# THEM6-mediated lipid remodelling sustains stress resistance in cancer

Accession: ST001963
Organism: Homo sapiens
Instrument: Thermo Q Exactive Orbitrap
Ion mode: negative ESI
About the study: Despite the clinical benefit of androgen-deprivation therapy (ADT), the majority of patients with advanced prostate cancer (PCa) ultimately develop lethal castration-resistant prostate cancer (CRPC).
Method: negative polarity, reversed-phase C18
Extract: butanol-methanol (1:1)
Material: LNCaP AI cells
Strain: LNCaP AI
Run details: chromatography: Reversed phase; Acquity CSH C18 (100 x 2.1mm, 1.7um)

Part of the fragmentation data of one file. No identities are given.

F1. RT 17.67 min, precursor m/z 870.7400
mz,intensity
90.948,38
96.970,50
161.827,44
228.741,44
339.287,52
442.807,67
451.527,52
460.812,94
478.830,100
492.903,49
540.782,59
576.808,75
588.711,57
797.830,58

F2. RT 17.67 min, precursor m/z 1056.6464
mz,intensity
90.511,71
123.689,67
142.090,73
164.537,71
339.400,100
464.511,86

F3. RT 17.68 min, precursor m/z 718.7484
mz,intensity
51.049,59
83.874,75
143.865,100
468.768,91
550.487,88

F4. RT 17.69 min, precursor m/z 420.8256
mz,intensity
78.959,28
80.965,100
98.933,22
378.078,24
400.995,24
402.811,44

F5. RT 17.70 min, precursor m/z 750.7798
mz,intensity
96.970,14
97.080,12
113.121,18
148.066,15
267.039,15
318.879,25
402.817,29
420.824,66
438.836,61
456.847,100

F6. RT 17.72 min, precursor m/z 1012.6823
mz,intensity
81.942,61
162.997,75
222.139,88
342.125,63
403.414,79
500.967,82
647.868,91
672.608,100

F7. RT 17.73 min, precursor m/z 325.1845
mz,intensity
62.908,1
72.945,1
72.978,1
183.013,2
201.903,1
204.219,1
241.033,1
325.185,100

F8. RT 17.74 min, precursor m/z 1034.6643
mz,intensity
86.967,75
96.970,82
263.875,81
588.084,96
686.708,96
910.983,100

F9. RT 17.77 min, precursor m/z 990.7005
mz,intensity
83.921,22
209.874,27
391.751,29
393.003,29
580.785,40
598.790,100
652.217,30
767.320,32

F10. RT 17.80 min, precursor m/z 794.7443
mz,intensity
96.970,51
212.836,18
216.928,16
218.043,14
424.795,22
444.242,14
464.790,31
482.806,24
521.142,16
526.743,76
544.757,100
562.768,66
580.776,57
598.791,27
618.610,15

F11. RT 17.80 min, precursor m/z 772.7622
mz,intensity
69.089,10
87.943,13
88.117,11
96.970,61
110.846,14
176.937,16
216.929,13
252.956,12
424.795,54
442.463,11
442.805,100
460.819,52
478.827,91
522.773,21
540.780,19
558.794,23
569.723,12
576.806,13
694.516,14

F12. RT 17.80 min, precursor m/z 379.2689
mz,intensity
85.120,66
92.958,64
99.024,73
110.114,68
139.007,100
167.867,80

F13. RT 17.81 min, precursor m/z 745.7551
mz,intensity
78.959,23
96.970,100
137.006,12
176.937,19
194.947,16
198.919,18
216.929,13
300.895,12
344.127,12
544.615,15
584.300,14
595.115,14

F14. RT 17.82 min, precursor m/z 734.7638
mz,intensity
73.027,15
77.994,17
96.970,100
176.936,26
213.181,17
216.930,24
266.878,16
316.865,20
484.342,18
617.747,19
683.295,23

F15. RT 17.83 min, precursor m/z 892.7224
mz,intensity
96.970,28
119.030,14
264.221,15
266.154,15
444.251,15
526.744,19
544.756,78
562.772,18
580.781,25
598.787,100

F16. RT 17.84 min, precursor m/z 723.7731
mz,intensity
62.898,14
96.970,100
116.141,16
121.052,17
176.936,30
194.947,68
340.892,15
365.837,14
588.861,17

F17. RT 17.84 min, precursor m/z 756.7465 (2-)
mz,intensity
123.619,30
198.919,100
216.929,56
337.026,28
458.808,33
458.884,29
496.286,35
686.069,41
1100.008,34

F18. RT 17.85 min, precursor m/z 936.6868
mz,intensity
78.959,52
96.970,82
167.041,49
234.108,48
334.308,48
348.738,47
552.296,49
650.676,90
668.687,82
686.702,80
704.708,100
863.114,49

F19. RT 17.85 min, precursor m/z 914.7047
mz,intensity
78.959,34
96.970,100
250.250,19
264.124,19
336.808,19
407.155,21
470.910,21
566.736,35
584.744,31
602.759,24
608.338,20
620.771,29
739.775,19
741.534,18

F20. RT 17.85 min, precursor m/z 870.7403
mz,intensity
96.970,54
163.820,51
190.916,60
194.947,82
442.807,100
460.817,73

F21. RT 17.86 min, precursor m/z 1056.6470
mz,intensity
134.903,66
156.014,73
194.947,77
242.294,70
350.806,78
391.310,69
442.823,74
574.171,87
744.697,100
773.608,89
806.655,91

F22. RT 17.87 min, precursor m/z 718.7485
mz,intensity
81.004,51
116.888,50
142.186,46
340.408,50
364.323,49
469.375,55
566.742,66
584.754,100

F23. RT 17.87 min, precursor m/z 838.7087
mz,intensity
82.953,86
140.011,77
167.823,94
171.107,99
310.174,91
653.330,100

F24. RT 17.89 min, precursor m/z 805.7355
mz,intensity
74.954,13
75.921,10
78.959,18
96.970,100
130.165,13
132.838,13
182.923,12
198.918,17
216.928,49
400.402,11
664.597,14

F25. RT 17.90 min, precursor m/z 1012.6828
mz,intensity
78.959,39
96.970,100
189.854,43
457.399,42
566.735,58
683.053,50
718.746,68
968.480,47

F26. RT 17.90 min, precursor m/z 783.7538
mz,intensity
96.970,100
176.936,61
177.985,15
194.947,24
196.103,14
198.918,14
227.077,15
650.754,15
651.096,15

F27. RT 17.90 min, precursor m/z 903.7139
mz,intensity
73.064,18
78.959,21
96.970,100
194.948,33
198.918,26
216.929,46
224.129,20

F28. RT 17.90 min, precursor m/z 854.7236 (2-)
mz,intensity
140.834,13
155.522,14
176.935,15
194.945,24
198.918,25
216.929,100
930.602,24
1002.635,24

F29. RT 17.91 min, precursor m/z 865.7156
mz,intensity
78.959,17
96.970,100
125.020,12
216.929,17
547.376,16
788.198,15
808.739,21

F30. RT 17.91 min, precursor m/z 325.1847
mz,intensity
145.832,2
182.223,2
183.013,2
236.251,2
314.220,3
325.184,100

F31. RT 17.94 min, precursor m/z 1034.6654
mz,intensity
78.959,43
96.970,100
143.026,26
149.989,24
188.153,30
215.888,28
303.024,30
311.907,28
473.721,29
686.694,56
704.706,45
722.724,45

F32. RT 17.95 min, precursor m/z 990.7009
mz,intensity
96.969,100
195.115,49
216.929,54
248.943,42
278.132,46
291.925,39
334.309,45
544.756,74
598.794,69

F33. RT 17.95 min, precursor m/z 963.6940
mz,intensity
71.061,45
78.958,56
96.969,100
103.944,51
149.157,47
198.917,74
216.929,81
417.968,52
538.922,50

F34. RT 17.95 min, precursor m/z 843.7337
mz,intensity
78.959,21
85.047,11
96.970,100
120.047,12
126.828,11
132.047,9
153.847,10
176.937,41
194.946,13
198.919,17
216.928,27
433.019,13
438.026,11
442.331,11

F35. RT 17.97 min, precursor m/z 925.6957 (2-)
mz,intensity
173.662,40
191.751,46
198.918,99
216.928,54
290.620,54
543.563,70
553.608,69
675.704,66
684.712,100
711.721,66
814.347,75
1467.870,80
1477.570,79

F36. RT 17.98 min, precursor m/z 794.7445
mz,intensity
78.959,41
88.929,10
96.970,100
176.937,16
194.947,13
198.918,50
216.928,49
267.857,11
464.791,41
470.546,12
526.745,59
544.756,41
562.761,23
580.777,22

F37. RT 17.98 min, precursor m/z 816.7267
mz,intensity
78.959,24
96.969,100
121.889,11
176.936,21
187.871,12
198.919,22
216.928,20
392.951,12
393.857,13
548.727,21
566.737,23
584.752,25
692.690,13

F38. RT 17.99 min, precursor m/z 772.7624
mz,intensity
73.053,11
74.038,10
96.969,100
173.939,12
176.936,55
192.216,11
194.947,73
199.897,12
209.015,12
318.876,20
424.799,58
442.807,79
460.819,71
478.829,61
485.736,16
522.773,19

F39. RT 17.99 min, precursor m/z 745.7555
mz,intensity
78.959,39
84.951,6
96.970,100
159.975,8
176.936,34
194.948,30
198.918,36
216.928,42
408.804,9
435.769,8

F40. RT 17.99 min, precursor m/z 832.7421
mz,intensity
96.970,100
155.863,14
172.928,15
176.937,68
194.947,61
198.919,21
758.645,18
821.019,17

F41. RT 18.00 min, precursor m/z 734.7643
mz,intensity
78.959,18
96.970,100
176.936,34
194.946,36
198.919,15
216.928,21
265.752,8
275.788,9
298.816,9
423.831,10
502.755,9

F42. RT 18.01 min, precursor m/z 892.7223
mz,intensity
66.988,10
71.927,10
78.959,15
93.076,13
96.970,100
176.936,22
194.947,45
198.919,23
216.929,45
464.786,20
526.745,16
544.756,47
561.277,13
562.771,14
598.784,74
805.067,14

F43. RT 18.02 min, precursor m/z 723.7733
mz,intensity
59.991,8
78.959,14
96.970,100
102.003,8
135.075,7
165.916,7
176.936,34
194.947,41
216.928,13

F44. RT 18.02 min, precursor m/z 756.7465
mz,intensity
78.959,15
87.990,9
96.970,100
103.061,9
159.134,10
176.936,17
198.918,44
216.930,19
449.974,10
655.603,11
749.768,10

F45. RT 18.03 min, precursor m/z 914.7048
mz,intensity
78.959,25
87.874,14
96.970,100
117.110,13
198.917,30
216.928,53
340.147,15
450.372,13
493.650,14
514.884,14
548.737,15
566.734,65
584.749,51
602.757,28
659.452,15
790.418,15

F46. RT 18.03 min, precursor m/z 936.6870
mz,intensity
77.884,15
78.959,31
96.970,100
171.208,16
198.919,21
216.929,20
570.123,16
588.721,20
650.681,29
668.690,31
686.695,22

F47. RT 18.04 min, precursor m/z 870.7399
mz,intensity
72.923,15
96.970,41
99.042,17
122.881,16
122.900,19
176.936,36
194.947,100
198.918,24
202.224,18
247.998,18
304.934,18
377.336,19
460.817,25
576.807,26
783.671,20

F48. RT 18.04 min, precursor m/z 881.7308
mz,intensity
78.959,11
96.970,100
160.180,13
176.936,61
187.090,15
194.947,58
198.920,15
216.931,18
236.068,13
328.409,12
790.558,14

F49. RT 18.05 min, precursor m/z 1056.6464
mz,intensity
78.959,79
96.969,100
154.108,51
329.098,58
404.821,53
548.716,62
548.860,54
690.662,88

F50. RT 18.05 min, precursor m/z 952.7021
mz,intensity
78.959,23
96.970,100
118.928,14
119.970,14
176.936,29
194.948,16
198.918,23
216.927,20
284.262,16
547.742,16
733.982,17

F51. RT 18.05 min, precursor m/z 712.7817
mz,intensity
78.959,12
96.970,100
176.936,80
194.947,63
424.798,12
512.797,16
604.211,12

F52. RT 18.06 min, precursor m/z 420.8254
mz,intensity
79.111,58
80.036,68
80.965,100
300.865,84

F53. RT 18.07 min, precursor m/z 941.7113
mz,intensity
78.959,18
93.054,13
96.970,100
115.951,16
176.936,59
194.946,29
198.919,31
216.929,26
273.746,19
280.701,18
537.579,22

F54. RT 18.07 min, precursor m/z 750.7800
mz,intensity
96.970,56
176.936,32
194.947,64
216.929,24
318.876,22
420.825,32
438.835,24
456.844,100
598.243,15

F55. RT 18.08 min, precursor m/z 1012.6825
mz,intensity
96.970,100
110.066,26
176.935,21
194.947,38
366.803,22
545.592,23
566.744,30
620.778,31
664.715,28
700.741,38
718.749,51

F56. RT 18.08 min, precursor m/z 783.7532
mz,intensity
72.877,7
78.958,12
96.970,100
176.936,42
194.947,41
216.929,13
302.769,7

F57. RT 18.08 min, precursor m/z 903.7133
mz,intensity
78.959,18
96.969,100
105.040,12
106.950,10
111.946,10
162.858,13
176.936,27
190.948,11
194.946,14
198.918,25
216.928,43
253.005,12
292.872,17
757.465,16
764.758,13

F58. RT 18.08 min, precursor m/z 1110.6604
mz,intensity
78.959,30
79.909,17
96.970,100
176.936,29
194.947,48
508.103,22
584.741,25
718.750,31
837.543,27
946.826,24

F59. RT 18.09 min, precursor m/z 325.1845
mz,intensity
87.874,1
153.143,1
315.940,2
325.184,100

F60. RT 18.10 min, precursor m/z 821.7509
mz,intensity
96.970,97
176.936,58
194.947,100
216.928,12
299.361,11
578.695,14
